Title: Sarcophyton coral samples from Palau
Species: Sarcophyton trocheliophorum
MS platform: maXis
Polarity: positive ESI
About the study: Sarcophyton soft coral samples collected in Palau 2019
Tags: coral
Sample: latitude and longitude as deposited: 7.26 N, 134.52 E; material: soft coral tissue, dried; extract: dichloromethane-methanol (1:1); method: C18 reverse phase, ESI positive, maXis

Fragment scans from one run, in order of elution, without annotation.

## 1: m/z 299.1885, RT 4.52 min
Ion m/z = 105.0389 107.0565 119.0568 131.0590 133.0750 143.0605 145.0756 147.0917 149.0717 157.0769 159.0926 161.0736 171.0943 175.0899 177.0689 183.0956 197.1124 211.1313 241.1426 253.1790 281.1772 299.1890
Abund = 64 64 83 74 85 86 100 74 54 80 77 71 63 57 56 73 65 56 99 73 97 68

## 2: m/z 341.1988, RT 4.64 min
Ion m/z = 95.0177 95.0535 105.0397 121.0737 128.9956 133.0364 133.0744 137.0349 145.0776 157.0770 159.0560 171.0964 175.1256 177.1400 183.0952 185.1126 197.1117 199.1288 201.1411 214.0773 339.1833 341.1985
Abund = 1 2 2 1 1 1 2 1 3 1 1 1 3 2 1 1 1 1 1 1 18 100

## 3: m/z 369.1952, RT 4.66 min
Ion m/z = 105.0390 120.9507 133.0745 147.0904 185.1130 209.1121 285.0753 297.0794 312.9110 367.1673 369.1941
Abund = 3 2 6 2 2 2 2 2 2 2 100

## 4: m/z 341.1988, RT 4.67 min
Ion m/z = 109.0330 121.0371 121.0735 159.0951 169.0780 171.0935 172.0581 175.1199 199.0106 225.1436 229.1670 339.1802 341.1985
Abund = 2 4 2 2 2 2 3 2 2 2 2 18 100

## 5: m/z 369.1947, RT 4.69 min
Ion m/z = 93.0374 104.0817 105.0366 107.0566 149.0045 151.0882 157.0726 159.0906 173.0760 173.1066 189.0653 247.0806 247.9137 283.0721 297.9775 313.0996 339.1465 369.1944
Abund = 11 5 6 11 6 7 5 11 8 6 6 6 5 6 7 6 8 100

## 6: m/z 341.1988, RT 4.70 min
Ion m/z = 105.0392 107.0561 121.0742 135.0897 145.0749 171.0930 191.1175 196.0800 211.1267 225.1443 321.1710 332.2125 339.1829 341.1984
Abund = 5 4 4 4 6 3 3 3 4 3 3 3 48 100

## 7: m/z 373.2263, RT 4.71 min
Ion m/z = 93.0391 100.9391 107.0581 119.0573 131.0584 133.0748 143.0579 146.0435 157.0744 159.0936 161.0720 182.0869 183.0933 227.1277 247.0791 285.9357 290.9681 333.1942 341.1761 371.1698 371.2123 373.2260
Abund = 2 2 2 2 2 2 3 2 2 2 3 2 2 2 2 2 2 2 2 3 10 100

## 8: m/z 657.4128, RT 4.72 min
Ion m/z = 337.1646 339.1830 340.1849 341.1983 342.2017 343.2087
Abund = 4 45 12 100 21 4

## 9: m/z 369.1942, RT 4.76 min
Ion m/z = 95.0542 100.9398 107.0575 109.0744 111.0509 119.0598 121.0711 135.0575 135.0905 145.0761 147.0531 151.0861 159.0937 161.0724 163.0508 169.0790 173.0727 182.0847 251.1665 257.1356 332.9289 369.1953
Abund = 4 5 4 4 4 5 5 4 6 8 4 5 7 4 6 4 4 5 5 4 5 100

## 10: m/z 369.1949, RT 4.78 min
Ion m/z = 91.0214 109.0359 111.0159 119.0570 123.0550 135.0536 143.0604 148.0575 151.0823 159.0910 169.0768 173.0739 177.0690 185.0777 185.1101 189.0674 229.9041 239.1310 247.9165 338.1725 367.1729 369.1939
Abund = 1 1 2 2 2 2 2 1 1 1 1 1 2 1 1 1 1 1 2 1 1 100

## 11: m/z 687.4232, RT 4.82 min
Ion m/z = 339.1830 341.1993 369.1957 370.1981 371.2077 373.1930
Abund = 6 10 100 20 10 5

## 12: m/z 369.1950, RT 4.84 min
Ion m/z = 97.0691 119.0579 131.0577 133.0724 135.0536 137.0310 165.0688 171.0942 200.9799 215.1203 339.1497 369.1940
Abund = 2 4 2 4 2 3 2 2 2 2 2 100

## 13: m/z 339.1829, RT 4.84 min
Ion m/z = 95.0551 107.0583 119.0569 131.0599 134.0714 143.0602 145.0778 147.0952 161.1117 171.0917 183.0940 187.1279 189.0743 191.1186 204.1243 339.1820
Abund = 10 15 29 17 10 11 17 8 14 13 15 8 10 8 9 100

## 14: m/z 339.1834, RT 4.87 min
Ion m/z = 81.0368 93.0374 109.0326 133.0762 135.0908 143.0590 145.0746 147.0939 167.0195 169.1050 171.0568 183.0936 225.1461 255.1547 323.1844 339.1828
Abund = 5 13 8 6 7 5 8 6 5 7 6 6 5 6 6 100

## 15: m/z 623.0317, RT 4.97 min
Ion m/z = 289.9304 331.9431 351.9513 393.9637 395.9590 413.9705 415.9669 455.9824 457.9785 475.9890 477.9850 540.0038 541.0070 558.0151 623.0316
Abund = 5 8 6 15 3 10 10 14 4 17 29 74 9 25 100

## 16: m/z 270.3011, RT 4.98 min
Ion m/z = 93.0380 102.0990 119.0572 120.0602 121.0708 131.0588 132.9026 133.0737 143.0600 145.0746 157.0769 159.0876 160.0988 171.0931 185.1097 186.2010 196.9237 199.1310 200.1350 202.1485 268.1972 270.3016
Abund = 6 5 3 2 2 3 3 3 6 5 4 2 3 3 4 28 2 3 2 3 2 100

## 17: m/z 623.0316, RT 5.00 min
Ion m/z = 289.9309 290.9151 331.9437 351.9504 393.9632 395.9606 413.9700 415.9658 455.9824 457.9780 475.9902 477.9852 540.0037 541.0068 558.0145 623.0314
Abund = 5 3 9 7 16 3 10 11 15 5 16 29 78 9 25 100

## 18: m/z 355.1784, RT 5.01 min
Ion m/z = 93.0366 105.0397 119.0587 131.0566 133.0783 147.0909 161.0706 197.0777 217.0996 238.0555 267.0749 353.1977 355.1791
Abund = 3 3 2 3 2 2 2 3 2 2 3 8 100

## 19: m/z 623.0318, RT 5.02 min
Ion m/z = 269.9235 289.9302 290.9148 291.9256 329.9476 331.9436 351.9508 353.9462 373.9560 393.9634 413.9701 415.9664 455.9831 457.9782 475.9895 477.9851 478.9843 540.0042 541.0063 558.0154 559.0180 623.0316
Abund = 4 7 4 4 4 12 7 5 5 22 14 14 20 6 22 37 4 95 10 32 4 100

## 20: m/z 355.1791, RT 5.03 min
Ion m/z = 97.0336 105.0427 135.0532 145.0786 157.0812 188.8977 224.1008 230.1201 239.1637 297.1284 315.1889 352.1223 353.1642 355.1792
Abund = 2 2 2 2 2 2 2 2 2 2 2 2 2 100

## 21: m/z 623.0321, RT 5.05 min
Ion m/z = 287.9348 289.9302 290.9142 291.9262 329.9468 331.9438 351.9506 353.9457 373.9553 393.9633 395.9601 413.9702 415.9665 455.9829 457.9795 475.9891 477.9850 478.9822 540.0040 541.0074 558.0152 623.0317
Abund = 3 6 4 4 4 10 7 4 4 20 4 12 12 17 5 20 33 4 87 11 28 100

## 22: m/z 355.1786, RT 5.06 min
Ion m/z = 81.0387 119.0575 147.0532 159.0919 163.0867 201.1045 205.1397 355.1778
Abund = 4 11 7 6 5 4 4 100

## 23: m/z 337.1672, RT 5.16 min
Ion m/z = 91.0206 93.0384 95.0155 95.0547 105.0398 107.0564 121.0374 121.0728 131.0589 133.0749 135.0550 143.0632 145.0768 155.0604 159.0930 161.0732 163.0885 175.0919 211.1287 312.9015 335.2133 337.1666
Abund = 8 6 5 4 7 12 4 8 6 7 4 3 8 4 4 6 7 6 4 4 4 100

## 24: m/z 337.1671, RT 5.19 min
Ion m/z = 81.0332 95.0169 95.0538 105.0391 107.0549 119.0586 121.0722 123.0494 133.0755 143.0612 145.0743 146.0814 147.0914 156.0643 159.0954 161.0724 167.0630 185.1107 189.1041 199.1264 229.1377 337.1669
Abund = 6 6 6 6 12 7 5 5 10 9 5 5 12 6 10 7 5 5 7 8 5 100

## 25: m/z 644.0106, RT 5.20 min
Ion m/z = 133.0765 264.2524 280.2517 325.1637 325.2046 326.2053 327.2180 328.2218 329.2354 337.1669 338.1737 339.1752 341.1969 342.2050 343.2082 500.4803 502.4961 520.5051 521.5075 602.0256 622.0308 644.0186
Abund = 8 19 12 9 47 11 69 16 11 15 13 10 100 27 8 11 20 8 13 22 10 33

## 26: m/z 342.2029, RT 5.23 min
Ion m/z = 93.0388 97.0346 105.0385 117.0431 133.0762 135.0881 159.0898 161.0718 161.1083 169.0816 172.1041 173.1104 177.1433 199.1316 211.1377 223.1292 225.0251 257.1324 302.2383 324.1903 342.2045
Abund = 24 18 20 24 21 29 20 59 22 34 26 36 53 32 23 22 18 23 23 21 100

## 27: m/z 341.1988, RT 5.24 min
Ion m/z = 91.0242 95.0177 131.0571 145.0776 147.0909 159.0570 159.0936 161.1092 173.1118 175.0889 177.1395 183.0973 187.1252 199.1304 201.1082 213.1435 285.2021 323.1912 339.1808 341.1979
Abund = 6 6 5 10 8 7 9 5 12 9 9 8 6 5 6 5 5 5 21 100

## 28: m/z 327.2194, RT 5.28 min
Ion m/z = 107.0557 153.0470 170.0824 185.1092 197.1145 199.1323 228.0778 251.0279 309.2081 310.2050 325.1963 327.2181
Abund = 7 7 4 7 6 5 7 7 13 5 6 100

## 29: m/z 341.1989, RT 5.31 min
Ion m/z = 107.0562 111.0531 131.0575 133.0737 145.0749 147.0898 149.0732 157.0802 169.0813 172.0793 175.0971 175.1249 183.0961 187.1261 197.1107 199.1308 209.1137 255.1994 261.1810 271.0779 339.1841 341.1976
Abund = 14 8 14 11 15 6 10 7 6 6 6 6 6 10 8 7 6 9 6 6 30 100

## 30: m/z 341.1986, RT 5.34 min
Ion m/z = 91.0214 93.0385 105.0441 107.0544 121.0741 133.0746 135.0909 143.0584 145.0742 149.0728 157.0765 159.0544 159.0930 161.0720 173.1113 175.1297 177.1403 187.1244 199.0948 284.1953 339.1821 341.1994
Abund = 2 2 2 2 4 5 3 4 4 3 2 2 3 4 3 3 3 2 2 2 11 100

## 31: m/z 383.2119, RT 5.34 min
Ion m/z = 81.0368 105.0396 108.0578 109.0346 119.0592 125.0693 133.0736 135.0530 137.0721 147.0562 147.0911 149.0712 159.0934 161.0706 161.1085 173.0814 175.0842 177.1052 323.1831 324.1880 341.1950 383.2111
Abund = 10 7 5 5 8 5 5 6 6 4 5 6 6 8 6 4 4 4 10 5 5 100

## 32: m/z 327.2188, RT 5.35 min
Ion m/z = 109.0754 121.0713 131.0591 133.0748 138.9795 145.0740 157.0786 173.1105 188.1302 189.0726 195.0968 213.1424 229.1745 309.2060 325.2006 327.2183
Abund = 8 5 8 15 7 5 8 7 6 6 5 6 9 9 5 100

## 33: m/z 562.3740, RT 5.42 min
Ion m/z = 104.0768 105.0804 132.0749 562.3717
Abund = 54 3 19 100

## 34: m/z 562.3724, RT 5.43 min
Ion m/z = 104.0767 105.0793 132.0759 562.3721
Abund = 71 3 24 100

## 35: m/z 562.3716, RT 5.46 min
Ion m/z = 86.0635 104.0769 105.0816 132.0752 562.3729
Abund = 2 47 2 20 100

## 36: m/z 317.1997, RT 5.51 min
Ion m/z = 93.0382 105.0399 107.0561 119.0576 121.0730 131.0584 133.0748 135.0543 143.0612 145.0768 147.0922 149.0715 157.0775 159.0932 161.0724 169.0788 171.0940 173.1100 175.0891 177.0700 183.0959 197.1115
Abund = 45 57 80 83 36 44 100 47 46 85 44 41 43 46 55 38 46 46 36 34 34 37

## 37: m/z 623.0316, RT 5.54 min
Ion m/z = 269.9235 289.9309 331.9433 351.9504 353.9460 373.9569 393.9635 413.9711 415.9664 455.9818 457.9778 475.9896 477.9854 478.9839 540.0045 541.0069 558.0157 623.0321
Abund = 4 6 10 7 4 4 18 11 12 16 5 18 32 4 81 9 27 100

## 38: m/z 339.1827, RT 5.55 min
Ion m/z = 95.0527 105.0405 107.0551 109.0345 119.0552 129.0449 131.0590 133.0767 135.0602 145.0785 147.0919 149.0728 158.0828 171.0987 173.1121 185.1072 188.1296 189.0833 203.0837 225.0665 232.9550 339.1825
Abund = 7 7 7 10 8 5 5 8 6 6 7 7 5 5 5 5 5 6 5 5 6 100

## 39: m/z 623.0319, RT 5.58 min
Ion m/z = 289.9308 325.2027 331.9434 351.9503 393.9632 413.9714 415.9662 455.9828 457.9793 475.9895 477.9851 540.0036 541.0050 558.0143 623.0319
Abund = 5 4 8 6 14 9 9 14 5 15 27 71 9 24 100

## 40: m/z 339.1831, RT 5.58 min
Ion m/z = 91.0210 93.0372 117.0387 119.0319 121.0727 131.0583 145.0725 147.0956 153.1006 158.0782 159.0590 159.0960 162.1086 169.0819 180.0769 213.0604 337.1660 339.1819
Abund = 5 7 4 5 9 5 5 5 5 4 5 7 4 6 10 4 13 100

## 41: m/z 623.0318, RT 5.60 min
Ion m/z = 289.9305 325.2025 331.9438 351.9507 393.9628 413.9705 415.9658 455.9826 457.9777 475.9900 477.9857 540.0038 541.0068 558.0151 623.0314
Abund = 4 7 8 5 16 10 10 13 4 15 28 75 8 23 100

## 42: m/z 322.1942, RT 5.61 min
Ion m/z = 81.0353 95.0548 105.0414 107.0560 119.0567 121.0732 131.0586 133.0754 145.0752 147.0926 154.0407 159.0948 161.0493 163.0465 171.0710 180.0768 189.0829 190.0846 198.0892 207.0486 225.0626 322.1942
Abund = 3 3 4 5 5 4 4 5 7 4 5 4 4 6 15 59 100 4 5 3 5 19

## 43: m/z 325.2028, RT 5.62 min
Ion m/z = 91.0220 93.0374 107.0536 119.0581 121.0724 130.0481 137.0313 142.0426 145.0776 147.0938 155.0579 162.9810 163.0498 171.0681 171.0930 180.0777 181.0788 189.0827 190.0833 191.0804 248.1074 325.2025
Abund = 3 3 2 4 3 3 2 2 4 4 3 3 3 3 4 8 4 13 2 3 3 100

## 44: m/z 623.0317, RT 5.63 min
Ion m/z = 289.9295 325.2030 331.9427 351.9507 393.9627 413.9698 415.9667 455.9819 457.9787 475.9901 477.9852 540.0040 541.0059 558.0152 623.0315
Abund = 5 4 8 6 16 11 10 16 4 18 31 81 9 28 100

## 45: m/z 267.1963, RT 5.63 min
Ion m/z = 105.0384 131.0582 143.0595 145.0736 155.0618 156.0695 157.0779 159.0952 169.0772 171.0958 173.1107 182.0884 183.0954 185.1111 196.1048 197.1114 199.1268 211.1289 225.1456 238.1521 239.1619 267.1960
Abund = 20 33 38 26 34 25 34 32 75 43 27 24 58 20 24 62 28 96 55 15 16 100

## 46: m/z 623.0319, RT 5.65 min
Ion m/z = 289.9307 331.9431 351.9502 393.9629 413.9701 415.9655 455.9826 457.9779 475.9894 477.9855 540.0038 541.0061 558.0143 623.0317
Abund = 4 8 6 16 10 9 14 5 16 31 77 9 24 100

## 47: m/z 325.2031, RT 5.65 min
Ion m/z = 112.0074 121.0732 123.0523 123.0911 157.0780 159.0898 171.0925 172.0946 173.1138 180.0765 185.1113 187.0202 189.0832 197.0226 199.1252 201.0069 325.2038
Abund = 7 9 5 5 7 6 10 5 5 15 7 5 5 5 5 5 100

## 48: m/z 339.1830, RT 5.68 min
Ion m/z = 81.0347 91.0226 107.0554 119.0557 123.0910 129.0432 131.0605 135.0553 143.0475 149.0715 152.0347 153.0669 185.1101 186.1158 189.1432 198.2081 240.2567 247.0346 282.2651 291.1051 299.2958 339.1823
Abund = 7 12 5 10 6 6 6 9 5 10 6 5 6 5 6 12 8 5 8 5 8 100

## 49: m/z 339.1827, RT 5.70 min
Ion m/z = 79.0200 81.0354 95.0177 95.0537 109.0378 139.0875 145.0748 152.0388 155.0792 157.0751 167.0655 174.1254 187.1253 191.0805 213.0670 219.0816 228.0749 229.0252 241.2513 247.0392 282.2662 339.1846
Abund = 5 5 4 4 5 4 6 5 4 4 4 4 4 4 4 4 4 3 4 5 4 100

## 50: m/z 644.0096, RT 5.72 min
Ion m/z = 262.2351 264.2552 280.2524 325.2029 326.2067 327.1790 327.2185 328.1794 328.2182 329.2361 339.1818 340.1883 341.1955 342.1975 343.2138 344.2133 500.4779 502.4934 518.4882 520.5052 521.5076 602.0172
Abund = 6 24 10 100 24 8 55 7 16 12 67 13 26 10 22 7 10 24 8 39 14 10

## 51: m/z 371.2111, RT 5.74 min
Ion m/z = 151.0825 229.1063 297.9789 299.1501 313.9358 355.9496 369.1895 371.2095
Abund = 4 4 10 6 5 5 8 100

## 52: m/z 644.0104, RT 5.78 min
Ion m/z = 163.0523 262.2385 264.2549 274.9563 280.2522 325.2036 326.2072 327.2155 328.2247 329.1975 329.2347 339.1831 341.2012 500.4786 501.4829 502.4899 503.5014 520.5068 521.5098 601.2838 622.0330 644.0051
Abund = 8 9 27 7 11 100 33 37 13 12 11 17 20 8 9 22 12 41 16 24 8 14

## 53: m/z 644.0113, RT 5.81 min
Ion m/z = 194.9817 256.9540 262.2383 264.2544 280.2472 325.2038 326.2059 327.2182 329.2308 339.1834 341.1991 342.2037 343.2129 344.2147 500.4822 502.5016 503.4994 518.4920 520.5101 601.2916 602.2866 644.0118
Abund = 6 4 4 11 5 100 32 12 5 12 21 4 5 3 4 13 8 6 12 12 5 7

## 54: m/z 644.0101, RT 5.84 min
Ion m/z = 264.2557 280.2498 325.2027 326.2065 327.2180 329.2329 339.1843 341.1988 342.2079 343.2127 502.4949 503.4989 518.4883 520.5067 521.5157 644.0088
Abund = 4 3 100 20 7 10 8 17 3 6 10 4 6 9 4 4

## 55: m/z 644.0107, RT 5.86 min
Ion m/z = 143.0621 262.2364 264.2548 265.2586 280.2481 325.2058 326.2063 327.2158 329.2366 339.1833 341.1975 343.1813 500.4789 502.4911 503.5015 518.4940 520.5089 521.4961 583.2657 601.2850 602.0383 644.0068
Abund = 6 12 21 14 12 100 18 15 12 11 19 7 5 20 9 8 30 6 6 7 10 17

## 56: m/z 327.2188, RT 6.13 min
Ion m/z = 79.0219 81.0349 105.0394 109.0378 119.0569 129.0390 133.0729 142.0529 149.0704 149.1090 157.0781 171.0972 172.1026 184.0646 188.8998 197.0832 199.1325 213.1473 237.1077 325.2085 327.2183
Abund = 8 6 5 6 13 6 5 7 4 4 7 4 4 4 5 5 4 6 4 8 100

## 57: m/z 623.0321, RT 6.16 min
Ion m/z = 269.9223 289.9302 331.9438 351.9513 353.9465 373.9554 393.9631 395.9590 413.9710 415.9657 455.9821 457.9784 475.9897 477.9849 478.9842 540.0037 541.0057 558.0146 559.0162 623.0317
Abund = 4 6 11 8 4 4 20 4 13 12 17 5 20 34 4 89 9 29 4 100

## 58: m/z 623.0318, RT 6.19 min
Ion m/z = 269.9226 289.9296 290.9151 331.9435 351.9500 353.9457 373.9565 393.9625 413.9703 415.9660 455.9824 457.9785 475.9897 477.9850 478.9828 540.0036 541.0072 558.0143 623.0318
Abund = 4 6 4 10 7 4 4 20 11 12 16 6 18 32 4 86 10 28 100

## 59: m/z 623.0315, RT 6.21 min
Ion m/z = 269.9231 289.9309 331.9437 351.9509 353.9470 393.9629 395.9602 413.9708 415.9662 455.9825 457.9778 475.9897 477.9852 540.0038 541.0065 558.0153 623.0314
Abund = 4 5 10 7 4 19 3 13 12 17 5 19 34 83 9 27 100

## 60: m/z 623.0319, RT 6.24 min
Ion m/z = 289.9302 290.9144 331.9433 351.9510 353.9456 393.9633 413.9701 415.9659 455.9822 457.9792 475.9894 477.9850 540.0034 541.0071 558.0146 623.0313
Abund = 5 4 9 6 4 18 12 11 16 5 18 33 85 10 29 100
